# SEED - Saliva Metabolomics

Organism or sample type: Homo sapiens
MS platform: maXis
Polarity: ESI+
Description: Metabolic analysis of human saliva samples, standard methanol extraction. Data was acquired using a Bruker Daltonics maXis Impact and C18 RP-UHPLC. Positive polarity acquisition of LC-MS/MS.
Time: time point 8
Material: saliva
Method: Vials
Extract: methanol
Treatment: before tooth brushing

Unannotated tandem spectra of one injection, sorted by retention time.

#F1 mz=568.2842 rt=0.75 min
strong (>30%): 127.087 155.082
medium (5-30%): 70.066 128.089 226.119 244.129 269.160 323.170 380.189 383.211 491.242 539.776 540.275 568.285

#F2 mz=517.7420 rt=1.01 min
strong (>30%): 517.740
medium (5-30%): 155.084 266.111 288.120 372.164 372.668 436.193 458.675 467.194 470.200 506.220 509.230 509.733 514.732

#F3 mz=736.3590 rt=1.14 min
strong (>30%): 736.360
medium (5-30%): 110.071 197.105 214.131 257.126 496.262 585.298 599.299 607.810 644.011 663.326 663.826 727.851 728.350

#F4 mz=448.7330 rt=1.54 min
strong (>30%): 70.065 127.087 155.082
medium (5-30%): 147.078 244.128 283.149 291.145 292.126 323.168 371.698 388.205 389.182 402.208 420.223

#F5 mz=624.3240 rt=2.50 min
strong (>30%): 622.029
medium (5-30%): 127.087 155.082 540.006
weak (<5%): 70.065 129.103 252.134 283.178 380.228 393.971 455.987 475.995 477.991 558.016

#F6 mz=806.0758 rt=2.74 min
strong (>30%): 126.055 155.081 204.088 226.119 244.130 283.141 384.152 748.722 749.055 749.723
medium (5-30%): 283.177 623.348 749.383 806.074

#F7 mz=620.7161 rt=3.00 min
strong (>30%): 475.994 477.991 540.006 558.017
medium (5-30%): 86.096 245.078 328.116 331.957 393.973 413.977 415.973 455.179 455.989 541.007

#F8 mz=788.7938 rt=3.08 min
strong (>30%): 175.121 304.163 433.205 548.232 661.316
medium (5-30%): 173.057 230.079 314.099 345.105 543.165 549.232 671.224 739.805 788.792

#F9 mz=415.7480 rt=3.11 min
strong (>30%): 216.123 327.214
medium (5-30%): 70.064 120.080 123.117 126.055 136.075 159.066 197.104 214.130 217.127 242.139 299.218 328.217

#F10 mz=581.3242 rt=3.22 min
strong (>30%): 261.164 279.135 309.691 327.215
medium (5-30%): 70.065 197.104 213.140 214.132 247.167 280.138 299.220 310.191 358.217 424.270

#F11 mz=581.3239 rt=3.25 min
strong (>30%): 279.134
medium (5-30%): 70.066 195.113 197.105 214.131 247.168 261.164 280.139 309.692 310.190 327.217 328.219 358.213 424.265

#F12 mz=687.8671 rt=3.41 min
strong (>30%): 687.867
medium (5-30%): 229.155 268.140 383.230 480.281 481.287 631.325 631.827
weak (<5%): 70.065 155.083 252.134 434.233 496.757 618.311

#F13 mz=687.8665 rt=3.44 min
strong (>30%): 687.866
medium (5-30%): 70.066 229.155 268.143 383.230 434.236 480.282 618.310 631.324 631.825
weak (<5%): 252.136 286.180 481.285 496.764

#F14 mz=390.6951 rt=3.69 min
strong (>30%): 187.108 219.126 228.131 237.131 281.140 324.176 324.678 333.180 338.174 383.196
medium (5-30%): 210.121 226.136 267.162 365.188

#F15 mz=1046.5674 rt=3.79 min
strong (>30%): 535.288 632.341 729.393 730.396 1046.567
medium (5-30%): 415.233 438.236 512.288 536.292 609.339 633.344 731.398 876.461 877.463

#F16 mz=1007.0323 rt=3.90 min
strong (>30%): 1007.029
medium (5-30%): 263.144 585.305 1005.227
weak (<5%): 135.003 136.075 168.066 226.130 244.132 268.143 295.182 586.307 861.475 1005.475

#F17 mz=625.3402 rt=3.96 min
strong (>30%): 622.029
medium (5-30%): 477.989 540.006 623.032
weak (<5%): 331.954 351.962 393.971 413.979 415.973 455.987 475.994 478.991 541.008 558.017

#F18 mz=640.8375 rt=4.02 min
strong (>30%): 263.140
medium (5-30%): 70.066 136.075 226.122 233.132 252.136 264.144 323.171 337.220 436.255 462.266 505.316 533.308 585.301

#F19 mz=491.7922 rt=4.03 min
strong (>30%): 89.060 133.086 177.112
medium (5-30%): 80.055 87.043 102.069 136.074 144.079 149.012 221.135 249.122 280.990 479.252

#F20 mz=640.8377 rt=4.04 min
strong (>30%): 263.141
medium (5-30%): 70.064 136.075 226.119 233.131 252.137 264.142 295.177 323.171 408.260 505.314 533.308 534.302 585.301

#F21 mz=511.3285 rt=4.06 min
strong (>30%): 89.059 133.086 177.113
medium (5-30%): 90.062 102.067 111.073 124.080 135.004 144.077 166.091 175.098 188.102 221.138
weak (<5%): 155.100

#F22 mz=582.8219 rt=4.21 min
strong (>30%): 89.059 133.086 177.110 582.825
medium (5-30%): 102.068 124.081 134.088 135.002 136.075 155.098 166.090 175.094 558.015 579.831

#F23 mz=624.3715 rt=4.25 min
strong (>30%): 622.028
medium (5-30%): 89.060 133.086 540.007
weak (<5%): 144.077 166.090 177.113 221.139 393.971 413.979 455.987 475.997 477.989 558.017

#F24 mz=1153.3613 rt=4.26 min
strong (>30%): 279.135
medium (5-30%): 70.066 280.138 544.275 662.365 785.073 818.430 835.435 850.448 885.975 982.522 1079.579 1080.078 1080.582

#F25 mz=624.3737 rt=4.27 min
strong (>30%): 622.028
medium (5-30%): 540.006
weak (<5%): 89.060 133.086 177.112 331.953 393.971 413.977 415.973 455.988 475.994 477.989 541.007 558.016

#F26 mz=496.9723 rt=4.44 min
strong (>30%): 89.059 124.080 133.085 177.111
medium (5-30%): 73.027 80.054 87.043 102.068 131.072 134.090 144.076 146.093 221.140 393.207

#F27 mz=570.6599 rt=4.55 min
strong (>30%): 89.059 133.085 177.110
medium (5-30%): 80.054 87.043 102.067 124.080 134.088 144.076 146.092 155.098 166.089 188.102 221.136

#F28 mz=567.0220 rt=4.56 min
strong (>30%): 89.059 102.067 133.085 177.111
medium (5-30%): 73.028 80.054 87.043 124.079 134.088 144.075 146.093 155.098 166.089 221.136

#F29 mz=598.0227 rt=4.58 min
strong (>30%): 89.059 133.085 144.076 177.111
medium (5-30%): 87.043 102.067 124.079 134.088 146.093 155.098 166.089 188.101 210.115 221.137

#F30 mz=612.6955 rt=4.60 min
strong (>30%): 89.058 133.084 144.075 177.110
medium (5-30%): 87.043 102.066 124.079 131.069 146.091 155.097 166.088 188.101 210.114 221.135

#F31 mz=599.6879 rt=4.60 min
strong (>30%): 89.059 133.084 177.110
medium (5-30%): 73.027 80.053 87.043 102.066 124.079 144.075 146.092 155.097 166.088 188.101 221.136

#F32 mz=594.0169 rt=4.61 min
strong (>30%): 89.058 133.084 177.109
medium (5-30%): 73.027 80.053 87.043 102.066 111.072 124.079 144.075 146.092 155.099 166.086 175.093

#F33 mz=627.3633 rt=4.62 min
strong (>30%): 89.058 133.082 144.073 177.108
medium (5-30%): 87.041 102.065 124.077 131.067 146.089 155.095 166.086 188.099 210.111 221.133

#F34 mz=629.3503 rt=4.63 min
strong (>30%): 89.057 133.082 144.073 177.108
medium (5-30%): 87.042 102.065 124.078 134.086 146.090 155.096 166.086 188.098 210.111 221.132

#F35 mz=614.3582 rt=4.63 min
strong (>30%): 89.057 133.083 177.107
medium (5-30%): 80.053 87.041 102.065 124.077 144.074 146.089 155.095 166.087 188.099 210.110 221.133

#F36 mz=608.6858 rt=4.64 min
strong (>30%): 89.057 133.082
medium (5-30%): 80.052 87.040 102.065 124.077 134.086 144.072 146.091 155.095 166.084 177.108 178.111 221.133

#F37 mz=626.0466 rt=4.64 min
strong (>30%): 89.058 133.083 177.108 623.015
medium (5-30%): 73.026 80.053 87.042 102.065 124.077 144.073 146.090 155.096 166.086 624.018

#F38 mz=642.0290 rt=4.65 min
strong (>30%): 89.056 133.080 177.105
medium (5-30%): 73.025 87.041 102.063 124.076 134.083 144.071 146.089 155.092 166.084 188.096 221.130

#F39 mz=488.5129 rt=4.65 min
strong (>30%): 89.056 124.075 133.080 144.071 177.105
medium (5-30%): 73.025 87.040 102.063 146.088 166.083 221.130 393.191 437.216 481.240

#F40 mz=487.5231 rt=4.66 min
strong (>30%): 89.056 133.080 177.105
medium (5-30%): 73.026 80.050 87.040 102.062 124.076 144.071 146.088 166.084 221.128 393.193 481.238

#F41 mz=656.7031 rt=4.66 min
strong (>30%): 89.056 133.081 144.071 166.084 177.105
medium (5-30%): 80.051 102.064 124.076 134.084 146.088 155.093 188.096 210.108 221.130

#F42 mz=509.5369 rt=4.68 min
strong (>30%): 89.057 133.082 144.072 166.085 177.107
medium (5-30%): 102.065 124.077 146.089 188.098 210.110 221.132 393.196 437.222 481.249

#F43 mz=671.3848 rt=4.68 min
strong (>30%): 89.057 133.082 177.107
medium (5-30%): 102.064 124.077 144.072 146.090 155.095 166.086 175.091 188.098 199.120 210.109 221.132

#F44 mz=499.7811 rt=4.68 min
strong (>30%): 89.057 102.064 124.077 133.082 177.108
medium (5-30%): 73.026 80.052 87.041 111.068 144.073 146.089 221.135 437.221 481.247

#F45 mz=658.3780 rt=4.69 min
strong (>30%): 89.057 124.077 133.082 177.107
medium (5-30%): 73.027 87.041 102.065 144.072 146.090 155.095 166.084 188.096 221.135 265.155

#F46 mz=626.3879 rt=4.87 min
strong (>30%): 623.040
medium (5-30%): 89.062 124.083 133.088 177.115 541.018 622.039 624.042
weak (<5%): 102.069 144.081 146.096 221.141 478.991 559.031

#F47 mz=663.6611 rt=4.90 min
strong (>30%): 89.061 133.088 177.115
medium (5-30%): 80.056 102.070 111.075 124.083 144.079 146.097 166.092 188.108 210.119 221.144 232.134

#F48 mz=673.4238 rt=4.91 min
strong (>30%): 89.061 124.083 133.089 177.116
medium (5-30%): 73.030 87.048 102.069 144.078 146.098 155.100 166.093 188.106 199.130 221.143

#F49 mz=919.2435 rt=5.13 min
strong (>30%): 89.056 133.083 177.107 919.245
medium (5-30%): 102.065 117.087 120.077 124.077 134.999 144.072 146.090 155.093 166.086 221.131

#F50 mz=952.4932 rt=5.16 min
strong (>30%): 120.075 133.080 136.068
medium (5-30%): 86.092 89.056 110.066 129.096 130.059 159.084 170.052 177.102 201.115 212.090 257.080

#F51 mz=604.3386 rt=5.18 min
strong (>30%): 89.057 133.081 144.072 166.083 177.105 188.095 210.108
medium (5-30%): 102.063 124.077 221.128 232.120 233.059 251.072 284.128

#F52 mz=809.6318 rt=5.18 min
strong (>30%): 89.056 133.081 177.105
medium (5-30%): 73.025 80.051 87.040 102.063 117.086 124.076 144.072 146.088 166.083 188.096 221.129

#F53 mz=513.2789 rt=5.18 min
strong (>30%): 89.056 102.064 124.076 133.081 177.106
medium (5-30%): 73.025 80.051 87.040 137.058 144.071 146.087 174.068 196.076 233.061

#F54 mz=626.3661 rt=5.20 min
strong (>30%): 133.084 177.109 623.020
medium (5-30%): 89.058 124.079 144.074 166.087 188.100 221.137 232.126 262.121 284.133 540.998 624.021

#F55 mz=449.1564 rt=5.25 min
strong (>30%): 337.031 393.093
medium (5-30%): 135.004 163.017 175.020 260.996 338.034 394.093
weak (<5%): 98.986 151.015 169.079 227.048 236.973 254.983

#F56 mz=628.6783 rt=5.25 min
strong (>30%): 89.061 102.069 124.083 133.088 177.115
medium (5-30%): 73.030 80.055 87.045 144.079 146.096 166.094 168.108 188.106 221.144

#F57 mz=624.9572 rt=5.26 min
strong (>30%): 622.038
medium (5-30%): 540.013 623.042
weak (<5%): 89.061 102.069 133.089 393.976 413.983 415.980 455.996 476.002 477.998 541.015 558.026

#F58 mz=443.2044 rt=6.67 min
strong (>30%): 443.205
medium (5-30%): 90.979 142.939 363.251

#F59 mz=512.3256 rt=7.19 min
strong (>30%): 512.327
medium (5-30%): 89.057 133.086 135.003 140.065 333.190 377.214 419.225 509.819

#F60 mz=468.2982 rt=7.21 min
strong (>30%): 468.298
medium (5-30%): 89.060 102.070 133.086 177.112 289.162 333.185
weak (<5%): 85.101

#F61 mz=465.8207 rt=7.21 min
strong (>30%): 89.061 133.088 144.079 377.213
medium (5-30%): 134.089 177.112

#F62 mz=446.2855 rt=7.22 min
strong (>30%): 446.284
medium (5-30%): 89.061 133.087 144.079 443.281
weak (<5%): 90.063 117.092 331.172 333.189 421.253

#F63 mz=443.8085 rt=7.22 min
strong (>30%): 89.060 133.086 177.116 289.155 333.190
medium (5-30%): 437.242

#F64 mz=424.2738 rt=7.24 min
strong (>30%): 424.272
medium (5-30%): 80.950 89.060 184.073 421.259 422.234

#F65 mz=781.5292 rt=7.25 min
strong (>30%): 781.529
medium (5-30%): 184.074
weak (<5%): 133.087 146.984 185.076 337.274 599.504 723.493 778.581

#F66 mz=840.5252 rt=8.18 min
strong (>30%): 146.982 184.074 723.496 782.569 783.572
medium (5-30%): 86.097 577.519 579.538 599.501 600.505 657.587 724.497 784.574 840.522

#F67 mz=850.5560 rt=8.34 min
strong (>30%): 184.074 782.567 783.567
medium (5-30%): 86.095 146.982 478.326 504.344 577.518 578.526 599.500 600.502 723.491 724.496 784.573

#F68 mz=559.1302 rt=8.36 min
strong (>30%): 559.131
medium (5-30%): 223.063 225.057 281.051 283.052 301.062 356.073 357.068 358.069
weak (<5%): 73.049 285.011 287.008 299.064 355.078

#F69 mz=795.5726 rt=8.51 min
strong (>30%): 184.074
medium (5-30%): 86.097 146.983 185.078 599.502 606.558 607.560 625.517 626.524 723.495 749.510 750.512 782.565 783.572

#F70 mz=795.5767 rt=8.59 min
strong (>30%): 184.074
medium (5-30%): 146.983 185.076 196.074 599.503 606.557 607.558 625.520 723.492 749.511 782.568 783.574
weak (<5%): 750.511 786.602

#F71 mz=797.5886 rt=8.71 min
strong (>30%): 184.074
medium (5-30%): 146.982 185.077 625.514 749.510 782.566
weak (<5%): 86.097 196.074 504.346 599.503 603.539 626.525 723.492 783.574

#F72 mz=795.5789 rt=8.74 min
strong (>30%): 184.074
medium (5-30%): 146.982 185.077 196.074 607.558 625.515 749.508 782.569 786.596
weak (<5%): 606.560 626.522 723.495 750.514 787.607

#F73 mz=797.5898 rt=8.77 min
strong (>30%): 184.074
medium (5-30%): 146.982 185.077 196.073 504.345 625.518 749.512 782.568 786.601
weak (<5%): 603.540 626.519 750.514 783.568 795.615

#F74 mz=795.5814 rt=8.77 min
strong (>30%): 184.074
medium (5-30%): 146.982 185.078 625.518 749.508 786.603
weak (<5%): 196.076 599.506 603.534 606.552 607.558 737.517 750.510 782.565

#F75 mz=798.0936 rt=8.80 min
strong (>30%): 184.074
medium (5-30%): 146.983 185.076 196.074 625.518 749.512 782.566 786.598
weak (<5%): 86.096 504.344 599.502 603.540 626.520 787.606

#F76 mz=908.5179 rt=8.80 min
strong (>30%): 305.983 908.509
medium (5-30%): 104.105 184.075 306.985 307.981 808.581
weak (<5%): 283.018 286.995 303.991 504.341 603.530 783.578 906.502

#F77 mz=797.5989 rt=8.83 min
strong (>30%): 184.074
medium (5-30%): 146.982 185.077 196.075 625.519 749.510 786.606
weak (<5%): 86.097 504.345 603.540 626.516 750.513 782.562 795.611

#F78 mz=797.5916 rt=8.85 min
strong (>30%): 184.074
medium (5-30%): 146.983 185.077 196.075 625.516 749.509 786.602
weak (<5%): 86.097 124.999 504.340 603.538 782.565 794.605 795.606

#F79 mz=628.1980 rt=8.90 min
strong (>30%): 223.064 285.011 299.062 355.071
medium (5-30%): 225.043 267.000 281.053 300.062 341.018 356.072 357.067 359.028 371.101 429.087

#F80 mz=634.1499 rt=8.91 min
strong (>30%): 634.151
medium (5-30%): 357.070 358.071
weak (<5%): 149.046 225.061 227.043 269.000 285.008 300.066 301.058 302.062 356.071 361.023 383.315

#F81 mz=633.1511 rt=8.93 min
strong (>30%): 633.151
medium (5-30%): 223.063 225.061 285.011 287.003 355.071 357.076 358.069
weak (<5%): 93.070 226.042 286.008 299.062 355.293 373.102

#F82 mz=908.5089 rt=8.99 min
strong (>30%): 305.982 908.506
medium (5-30%): 184.074 283.018 286.993 303.986 306.984 307.980 603.541
weak (<5%): 146.983 604.536 808.587 809.575 906.513

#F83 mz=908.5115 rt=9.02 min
strong (>30%): 305.982 908.509
medium (5-30%): 184.074 283.018 286.993 303.988 306.982 307.985 603.540
weak (<5%): 86.098 104.108 749.506 808.586 906.507

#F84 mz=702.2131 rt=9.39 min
strong (>30%): 223.064 299.063 355.071 356.072 359.030
medium (5-30%): 184.073 225.044 281.052 285.010 341.019 357.070 360.028 371.102 429.088

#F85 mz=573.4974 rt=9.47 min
strong (>30%): 573.496
weak (<5%): 181.082 571.474

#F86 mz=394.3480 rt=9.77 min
strong (>30%): 394.348
medium (5-30%): 134.098
weak (<5%): 183.060 184.073 184.890 204.017 264.269 322.257 323.261

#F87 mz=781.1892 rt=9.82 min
strong (>30%): 184.074 781.187
medium (5-30%): 355.070 356.071 357.069
weak (<5%): 125.000 146.982 223.064 285.012 299.064 300.063 359.031 361.027 373.098

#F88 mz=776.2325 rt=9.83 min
strong (>30%): 184.074 223.064 299.062 355.071 356.071 359.029 371.101
medium (5-30%): 281.052 285.010 341.020 357.068 372.101 429.089 633.507

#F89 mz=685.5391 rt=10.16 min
strong (>30%): 685.538
medium (5-30%): 217.998 405.304 407.311 429.295 575.500 576.516 619.523 683.342 683.441 683.632
weak (<5%): 431.307 683.565

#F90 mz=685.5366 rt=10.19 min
strong (>30%): 685.540
medium (5-30%): 195.002 221.118 284.821 405.292 407.319 429.297 430.295 619.532

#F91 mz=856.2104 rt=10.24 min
strong (>30%): 856.207
medium (5-30%): 223.064 299.063 355.071 356.071 357.069 358.070 359.029 373.100
weak (<5%): 300.061 301.060 341.017 361.026 431.089
